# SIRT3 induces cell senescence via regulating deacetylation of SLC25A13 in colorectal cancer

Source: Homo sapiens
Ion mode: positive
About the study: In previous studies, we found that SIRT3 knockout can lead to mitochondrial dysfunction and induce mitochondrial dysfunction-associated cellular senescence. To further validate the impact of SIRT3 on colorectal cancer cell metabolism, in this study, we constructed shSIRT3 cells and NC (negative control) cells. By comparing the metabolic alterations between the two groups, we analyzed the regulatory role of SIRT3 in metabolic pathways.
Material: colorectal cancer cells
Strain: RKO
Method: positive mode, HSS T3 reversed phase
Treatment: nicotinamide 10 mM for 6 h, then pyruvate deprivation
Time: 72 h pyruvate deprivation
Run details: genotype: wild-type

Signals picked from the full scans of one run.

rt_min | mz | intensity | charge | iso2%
1.07 | 152.035 | 1.8e6 | - | -
1.07 | 117.039 | 1.7e6 | - | -
1.07 | 169.045 | 1.6e6 | 1 | -
1.07 | 249.924 | 1.6e6 | - | -
1.07 | 221.930 | 1.6e6 | - | -
1.07 | 147.024 | 1.6e6 | - | -
1.07 | 165.060 | 1.6e6 | - | -
1.07 | 235.973 | 1.5e6 | - | -
1.07 | 152.009 | 1.4e6 | - | -
1.07 | 77.009 | 1.1e6 | - | -
1.07 | 193.055 | 1.0e6 | - | -
1.07 | 201.096 | 1.0e6 | - | -
1.07 | 177.024 | 9.2e5 | - | -
1.07 | 208.954 | 8.4e5 | - | -
1.07 | 142.034 | 8.2e5 | - | -
1.07 | 148.050 | 7.4e5 | - | -
1.07 | 203.075 | 6.7e5 | - | -
1.07 | 187.081 | 6.6e5 | - | -
1.07 | 119.019 | 6.5e5 | - | -
1.07 | 159.013 | 5.9e5 | - | -
1.07 | 135.050 | 5.4e5 | - | -
1.07 | 173.029 | 5.2e5 | - | -
1.07 | 179.039 | 4.8e5 | - | -
1.07 | 170.029 | 4.8e5 | - | -
1.07 | 160.045 | 4.7e5 | - | -
1.07 | 130.602 | 4.5e5 | - | -
1.07 | 190.988 | 4.0e5 | - | -
1.07 | 91.542 | 3.9e5 | - | -
1.07 | 258.988 | 3.9e5 | - | -
1.07 | 237.970 | 3.8e5 | - | -
1.07 | 232.922 | 3.6e5 | - | -
1.07 | 213.023 | 3.5e5 | - | -
1.07 | 116.985 | 3.4e5 | - | -
1.07 | 120.032 | 3.2e5 | - | -
1.07 | 247.013 | 3.0e5 | - | -
1.09 | 124.014 | 2.6e6 | - | -
1.09 | 188.076 | 1.0e6 | - | -
1.09 | 231.034 | 7.0e5 | - | -
1.09 | 189.024 | 6.6e5 | - | -
1.09 | 185.065 | 6.5e5 | - | -
1.09 | 261.029 | 6.3e5 | - | -
1.09 | 244.945 | 5.8e5 | - | -
1.09 | 286.957 | 4.6e5 | - | -
1.09 | 172.063 | 4.1e5 | - | -
1.09 | 132.014 | 4.1e5 | - | -
1.09 | 186.060 | 3.6e5 | - | -
1.10 | 133.097 | 2.0e6 | - | -
1.10 | 129.102 | 3.9e5 | - | -
1.11 | 145.049 | 4.8e6 | - | -
1.11 | 268.959 | 2.2e6 | - | -
1.11 | 318.936 | 2.1e6 | 1 | 28
1.11 | 270.956 | 7.2e5 | - | -
1.11 | 215.087 | 6.9e5 | - | -
1.13 | 112.112 | 4.1e6 | - | -
1.13 | 154.979 | 1.6e6 | - | -
1.13 | 386.922 | 1.4e6 | - | -
1.13 | 454.910 | 1.1e6 | - | -
1.13 | 522.897 | 1.0e6 | - | -
1.13 | 658.870 | 9.1e5 | - | -
1.13 | 726.857 | 8.1e5 | - | -
1.13 | 253.908 | 7.1e5 | - | -
1.13 | 136.969 | 7.0e5 | - | -
1.13 | 225.913 | 6.8e5 | - | -
1.13 | 243.940 | 5.7e5 | - | -
1.13 | 930.818 | 4.8e5 | - | -
1.14 | 203.222 | 2.7e6 | 1 | -
1.14 | 509.016 | 4.2e5 | - | -
1.16 | 623.875 | 1.8e6 | 1 | -
1.16 | 759.849 | 1.6e6 | - | -
1.16 | 135.002 | 1.2e6 | - | -
1.16 | 301.140 | 1.1e6 | - | -
1.16 | 106.026 | 1.1e6 | - | -
1.16 | 793.843 | 1.1e6 | - | -
1.16 | 124.073 | 1.1e6 | - | -
1.16 | 424.891 | 9.2e5 | - | -
1.16 | 555.889 | 9.2e5 | - | -
1.16 | 156.076 | 9.2e5 | - | -
1.16 | 1020.800 | 6.7e5 | - | -
1.16 | 1031.797 | 6.5e5 | - | -
1.16 | 624.376 | 6.3e5 | 2 | -
1.16 | 726.357 | 5.5e5 | - | -
1.16 | 237.145 | 4.9e5 | - | -
1.16 | 492.878 | 4.8e5 | - | -
1.16 | 293.207 | 4.4e5 | - | -
1.16 | 794.343 | 3.4e5 | - | -
1.17 | 612.878 | 4.1e6 | 1 | 20
1.17 | 748.852 | 3.6e6 | 1 | 18
1.17 | 680.865 | 3.6e6 | 1 | 17
1.17 | 804.840 | 2.9e6 | - | -
1.17 | 816.839 | 2.7e6 | 1 | -
1.17 | 574.873 | 2.6e6 | - | -
1.17 | 884.826 | 2.4e6 | 1 | -
1.17 | 872.827 | 2.4e6 | - | -
1.17 | 1042.795 | 2.1e6 | - | -
1.17 | 940.814 | 2.1e6 | - | -
1.17 | 532.892 | 2.1e6 | - | -
1.17 | 657.869 | 1.8e6 | - | -
1.17 | 531.011 | 1.7e6 | - | -
1.17 | 691.862 | 1.7e6 | 2 | -
1.17 | 1008.801 | 1.5e6 | - | -
1.17 | 601.381 | 1.4e6 | - | -
1.17 | 952.813 | 1.4e6 | 1 | -
1.17 | 589.882 | 1.4e6 | 2 | -
1.17 | 725.856 | 1.4e6 | - | -
1.17 | 259.063 | 1.3e6 | - | -
1.17 | 463.024 | 1.3e6 | - | -
1.17 | 217.046 | 1.2e6 | - | -
1.17 | 136.048 | 1.1e6 | - | -
1.17 | 737.354 | 1.1e6 | - | -
1.17 | 703.361 | 1.1e6 | - | -
1.17 | 665.856 | 9.5e5 | - | -
1.17 | 997.804 | 8.9e5 | 1 | -
1.17 | 567.387 | 8.8e5 | - | -
1.17 | 288.917 | 8.5e5 | - | -
1.17 | 827.836 | 8.3e5 | - | -
1.17 | 597.868 | 8.0e5 | - | -
1.17 | 963.811 | 7.9e5 | - | -
1.17 | 270.976 | 7.6e5 | - | -
1.17 | 140.031 | 7.5e5 | - | -
1.17 | 733.843 | 7.2e5 | - | -
1.17 | 147.162 | 6.9e5 | - | -
1.17 | 356.904 | 6.8e5 | - | -
1.17 | 313.034 | 6.6e5 | - | -
1.17 | 658.370 | 6.4e5 | - | -
1.17 | 813.329 | 5.6e5 | - | -
1.17 | 187.057 | 5.5e5 | - | -
1.17 | 628.852 | 5.4e5 | - | -
1.17 | 226.068 | 4.9e5 | - | -
1.17 | 393.081 | 4.8e5 | - | -
1.17 | 181.083 | 4.6e5 | - | -
1.17 | 185.114 | 4.6e5 | - | -
1.17 | 157.046 | 4.5e5 | - | -
1.17 | 745.341 | 4.4e5 | - | -
1.17 | 173.078 | 4.0e5 | - | -
1.17 | 141.015 | 3.8e5 | - | -
1.17 | 167.067 | 3.8e5 | - | -
1.17 | 862.330 | 3.7e5 | 2 | -
1.19 | 174.937 | 5.0e6 | - | -
1.19 | 514.873 | 4.9e6 | - | -
1.19 | 582.859 | 4.5e6 | - | -
1.19 | 718.833 | 4.3e6 | - | -
1.19 | 676.853 | 4.2e6 | 1 | -
1.19 | 650.846 | 4.2e6 | - | -
1.19 | 642.859 | 4.1e6 | - | -
1.19 | 710.846 | 3.5e6 | 1 | -
1.19 | 113.057 | 3.5e6 | - | -
1.19 | 608.866 | 3.4e6 | - | -
1.19 | 744.840 | 3.0e6 | - | -
1.19 | 185.041 | 2.9e6 | - | -
1.19 | 327.050 | 2.9e6 | - | -
1.19 | 786.820 | 2.6e6 | - | -
1.19 | 778.833 | 2.6e6 | - | -
1.19 | 854.807 | 2.4e6 | - | -
1.19 | 846.821 | 1.8e6 | - | -
1.19 | 812.827 | 1.6e6 | - | -
1.19 | 669.368 | 1.6e6 | - | -
1.19 | 880.814 | 1.6e6 | - | -
1.19 | 168.146 | 1.6e6 | - | -
1.19 | 635.374 | 1.5e6 | - | -
1.19 | 922.795 | 1.4e6 | - | -
1.19 | 258.898 | 1.4e6 | - | -
1.19 | 771.348 | 1.3e6 | - | -
1.19 | 166.047 | 1.3e6 | - | -
1.19 | 598.998 | 1.1e6 | - | -
1.19 | 982.794 | 1.1e6 | - | -
1.19 | 990.782 | 1.1e6 | - | -
1.19 | 78.095 | 1.0e6 | - | -
1.19 | 540.879 | 1.0e6 | - | -
1.19 | 395.037 | 9.9e5 | - | -
1.19 | 805.341 | 9.9e5 | - | -
1.19 | 631.862 | 8.5e5 | - | -
1.19 | 394.872 | 8.5e5 | - | -
1.19 | 666.985 | 8.3e5 | - | -
1.19 | 839.336 | 8.3e5 | - | -
1.19 | 643.361 | 7.9e5 | - | -
1.19 | 907.323 | 7.8e5 | 2 | -
1.19 | 609.368 | 7.3e5 | - | -
1.19 | 462.859 | 7.0e5 | - | -
1.19 | 734.972 | 6.9e5 | - | -
1.19 | 208.057 | 6.7e5 | - | -
1.19 | 802.959 | 5.8e5 | - | -
1.19 | 82.027 | 5.7e5 | - | -
1.19 | 560.865 | 5.4e5 | - | -
1.19 | 211.093 | 5.1e5 | - | -
1.19 | 181.046 | 4.8e5 | - | -
1.19 | 312.909 | 4.8e5 | - | -
1.19 | 154.083 | 4.6e5 | - | -
1.19 | 78.094 | 4.6e5 | - | -
1.19 | 195.062 | 4.6e5 | - | -
1.19 | 209.077 | 4.3e5 | - | -
1.19 | 85.648 | 4.1e5 | - | -
1.20 | 106.950 | 3.3e6 | - | -
1.20 | 309.202 | 3.0e6 | 1 | -
1.20 | 83.022 | 2.4e6 | - | -
1.20 | 239.161 | 1.2e6 | - | -
1.20 | 167.031 | 1.1e6 | - | -
1.20 | 155.031 | 8.9e5 | - | -
1.20 | 152.068 | 7.5e5 | - | -
1.20 | 180.062 | 7.1e5 | - | -
1.20 | 160.967 | 6.7e5 | - | -
1.20 | 137.093 | 6.5e5 | - | -
1.20 | 326.885 | 6.1e5 | - | -
1.20 | 132.987 | 4.7e5 | - | -
1.20 | 263.145 | 4.3e5 | - | -
1.20 | 182.078 | 4.3e5 | - | -
1.20 | 120.987 | 3.9e5 | - | -
1.22 | 158.921 | 3.9e6 | - | -
1.22 | 210.935 | 3.8e6 | - | -
1.22 | 186.911 | 3.5e6 | - | -
1.22 | 304.999 | 2.9e6 | - | -
1.22 | 177.060 | 2.0e6 | - | -
1.22 | 155.078 | 2.0e6 | - | -
1.22 | 122.924 | 1.8e6 | - | -
1.22 | 218.185 | 1.6e6 | - | -
1.22 | 207.050 | 1.4e6 | - | -
1.22 | 301.906 | 7.6e5 | - | -
1.22 | 195.098 | 7.3e5 | - | -
1.22 | 183.062 | 5.4e5 | - | -
1.22 | 197.078 | 4.9e5 | - | -
1.22 | 167.104 | 4.0e5 | - | -
1.22 | 413.264 | 3.9e5 | - | -
1.23 | 284.909 | 4.3e6 | - | -
1.23 | 268.893 | 4.1e6 | - | -
1.23 | 352.896 | 4.1e6 | - | -
1.23 | 185.989 | 4.0e6 | - | -
1.23 | 358.862 | 3.8e6 | - | -
1.23 | 244.869 | 3.7e6 | - | -
1.23 | 312.856 | 2.9e6 | - | -
1.23 | 292.872 | 2.9e6 | - | -
1.23 | 306.848 | 2.1e6 | - | -
1.23 | 278.206 | 2.1e6 | - | -
1.23 | 420.883 | 1.5e6 | - | -
1.23 | 484.786 | 1.4e6 | - | -
1.23 | 270.890 | 1.4e6 | - | -
1.23 | 354.893 | 1.2e6 | - | -
1.23 | 217.104 | 4.7e5 | - | -
1.24 | 224.885 | 3.1e6 | - | -
1.24 | 258.864 | 1.5e6 | - | -
1.24 | 296.820 | 1.4e6 | - | -
1.24 | 464.750 | 1.2e6 | - | -
1.24 | 298.817 | 1.2e6 | - | -
1.24 | 342.798 | 1.1e6 | - | -
1.24 | 260.861 | 8.4e5 | - | -
1.24 | 468.743 | 7.7e5 | - | -
1.26 | 98.919 | 4.3e6 | - | -
1.26 | 400.825 | 4.2e6 | - | -
1.26 | 268.845 | 4.0e6 | - | -
1.26 | 282.822 | 3.7e6 | - | -
1.26 | 460.781 | 3.6e6 | - | -
1.26 | 280.825 | 3.6e6 | - | -
1.26 | 344.864 | 3.5e6 | - | -
1.26 | 150.932 | 3.4e6 | - | -
1.26 | 452.749 | 3.1e6 | - | -
1.26 | 448.755 | 3.1e6 | - | -
1.26 | 508.711 | 2.8e6 | - | -
1.26 | 234.893 | 2.8e6 | - | -
1.26 | 338.804 | 2.7e6 | - | -
1.26 | 458.784 | 2.7e6 | - | -
1.26 | 340.801 | 2.6e6 | - | -
1.26 | 518.739 | 2.5e6 | - | -
1.26 | 408.768 | 2.5e6 | - | -
1.26 | 290.854 | 2.2e6 | - | -
1.26 | 398.759 | 2.1e6 | - | -
1.26 | 350.809 | 2.0e6 | - | -
1.26 | 396.762 | 1.9e6 | - | -
1.26 | 210.887 | 1.9e6 | - | -
1.26 | 578.694 | 1.9e6 | - | -
1.26 | 336.832 | 1.8e6 | - | -
1.26 | 520.736 | 1.8e6 | - | -
1.26 | 292.851 | 1.6e6 | - | -
1.26 | 462.778 | 1.6e6 | - | -
1.26 | 468.812 | 1.4e6 | - | -
1.26 | 466.746 | 1.3e6 | - | -
1.26 | 164.909 | 1.2e6 | - | -
1.26 | 400.756 | 1.1e6 | - | -
1.26 | 524.705 | 1.1e6 | - | -
1.26 | 458.714 | 1.0e6 | - | -
1.26 | 318.819 | 9.5e5 | - | -
1.26 | 354.778 | 9.4e5 | - | -
1.26 | 356.775 | 9.3e5 | - | -
1.26 | 114.893 | 8.9e5 | - | -
1.26 | 328.755 | 8.8e5 | - | -
1.26 | 582.663 | 5.9e5 | - | -
1.27 | 196.864 | 5.1e6 | - | -
1.27 | 450.752 | 5.1e6 | - | -
1.27 | 120.003 | 4.9e6 | - | -
1.27 | 402.822 | 4.7e6 | - | -
1.27 | 258.817 | 4.6e6 | - | -
1.27 | 198.861 | 4.3e6 | - | -
1.27 | 112.896 | 4.0e6 | - | -
1.27 | 326.804 | 3.8e6 | - | -
1.27 | 224.864 | 3.7e6 | - | -
1.27 | 394.791 | 3.4e6 | - | -
1.27 | 314.778 | 3.2e6 | - | -
1.27 | 272.793 | 2.8e6 | - | -
1.27 | 316.775 | 2.4e6 | - | -
1.27 | 348.812 | 2.3e6 | - | -
1.27 | 312.781 | 2.2e6 | - | -
1.27 | 510.708 | 2.1e6 | - | -
1.27 | 270.796 | 2.1e6 | - | -
1.27 | 374.733 | 1.7e6 | - | -
1.27 | 470.810 | 1.6e6 | - | -
1.27 | 154.880 | 1.6e6 | - | -
1.27 | 274.790 | 1.5e6 | - | -
1.27 | 330.752 | 1.5e6 | - | -
1.27 | 200.858 | 1.5e6 | - | -
1.27 | 142.900 | 1.4e6 | - | -
1.27 | 265.929 | 1.4e6 | - | -
1.27 | 212.838 | 1.2e6 | - | -
1.27 | 325.885 | 1.2e6 | - | -
1.27 | 370.739 | 1.1e6 | - | -
1.27 | 156.877 | 1.1e6 | - | -
1.27 | 360.838 | 1.0e6 | - | -
1.27 | 454.721 | 1.0e6 | - | -
1.27 | 332.749 | 9.9e5 | - | -
1.27 | 414.733 | 9.8e5 | - | -
1.27 | 260.814 | 9.2e5 | - | -
1.27 | 376.730 | 8.6e5 | - | -
1.27 | 98.021 | 7.8e5 | - | -
1.27 | 316.822 | 7.7e5 | - | -
1.27 | 333.917 | 7.1e5 | - | -
1.27 | 446.668 | 6.8e5 | - | -
1.27 | 383.843 | 6.1e5 | - | -
1.27 | 223.945 | 5.8e5 | - | -
1.29 | 248.998 | 5.0e6 | - | -
1.29 | 177.024 | 4.8e6 | - | -
1.29 | 164.008 | 4.7e6 | - | -
1.29 | 222.028 | 4.6e6 | - | -
1.29 | 169.985 | 4.4e6 | - | -
1.29 | 128.031 | 4.4e6 | - | -
1.29 | 110.071 | 4.2e6 | - | -
1.29 | 148.003 | 3.6e6 | - | -
1.29 | 207.971 | 3.4e6 | - | -
1.29 | 171.148 | 2.7e6 | - | -
1.29 | 372.736 | 2.4e6 | - | -
1.29 | 199.990 | 2.1e6 | - | -
1.29 | 430.695 | 1.9e6 | - | -
1.29 | 257.948 | 1.8e6 | - | -
1.29 | 150.075 | 1.7e6 | - | -
1.29 | 432.691 | 1.7e6 | - | -
1.29 | 323.888 | 1.5e6 | - | -
1.29 | 130.097 | 1.4e6 | - | -
1.29 | 275.958 | 1.0e6 | - | -
1.29 | 434.689 | 9.5e5 | - | -
1.29 | 388.710 | 9.5e5 | - | -
1.29 | 448.665 | 9.1e5 | - | -
1.29 | 488.653 | 9.1e5 | - | -
1.29 | 428.698 | 9.0e5 | - | -
1.29 | 381.846 | 8.5e5 | - | -
1.29 | 154.047 | 6.5e5 | - | -
1.30 | 133.060 | 5.0e6 | - | -
1.30 | 76.040 | 4.7e6 | - | -
1.30 | 238.044 | 4.6e6 | - | -
1.30 | 178.008 | 4.4e6 | - | -
1.30 | 221.987 | 3.7e6 | - | -
1.30 | 156.026 | 3.6e6 | - | -
1.30 | 180.003 | 3.5e6 | - | -
1.30 | 260.026 | 3.4e6 | - | -
1.30 | 310.997 | 3.3e6 | - | -
1.30 | 283.987 | 3.3e6 | - | -
1.30 | 122.081 | 2.9e6 | - | -
1.30 | 263.122 | 2.5e6 | - | -
1.30 | 145.985 | 2.1e6 | - | -
1.30 | 187.030 | 1.7e6 | - | -
1.30 | 297.966 | 1.0e6 | - | -
1.31 | 333.063 | 4.7e6 | - | -
1.31 | 271.963 | 3.6e6 | - | -
1.31 | 132.065 | 3.3e6 | - | -
1.31 | 216.062 | 2.9e6 | - | -
1.31 | 360.074 | 2.8e6 | - | -
1.31 | 355.044 | 2.8e6 | - | -
1.31 | 338.049 | 2.5e6 | - | -
1.31 | 158.021 | 2.0e6 | - | -
1.31 | 273.960 | 1.3e6 | - | -
1.31 | 287.937 | 1.2e6 | - | -
1.31 | 326.012 | 1.0e6 | - | -
1.31 | 88.039 | 9.3e5 | - | -
1.31 | 329.922 | 8.8e5 | - | -
1.31 | 355.023 | 8.3e5 | - | -
1.31 | 430.956 | 7.0e5 | - | -
1.33 | 85.048 | 4.5e6 | - | -
1.33 | 481.016 | 4.4e6 | - | -
1.33 | 327.955 | 3.8e6 | - | -
1.33 | 459.034 | 3.5e6 | - | -
1.33 | 400.049 | 3.4e6 | - | -
1.33 | 104.111 | 3.3e6 | - | -
1.33 | 249.982 | 3.1e6 | - | -
1.33 | 317.094 | 3.1e6 | - | -
1.33 | 399.142 | 2.8e6 | - | -
1.33 | 126.022 | 2.2e6 | - | -
1.33 | 149.057 | 2.1e6 | - | -
1.33 | 246.180 | 1.9e6 | - | -
1.33 | 229.979 | 1.8e6 | - | -
1.33 | 143.033 | 1.8e6 | - | -
1.33 | 230.062 | 1.5e6 | - | -
1.33 | 190.070 | 1.4e6 | - | -
1.33 | 126.054 | 1.3e6 | - | -
1.33 | 263.072 | 1.2e6 | - | -
1.33 | 208.081 | 1.1e6 | - | -
1.33 | 131.033 | 1.1e6 | - | -
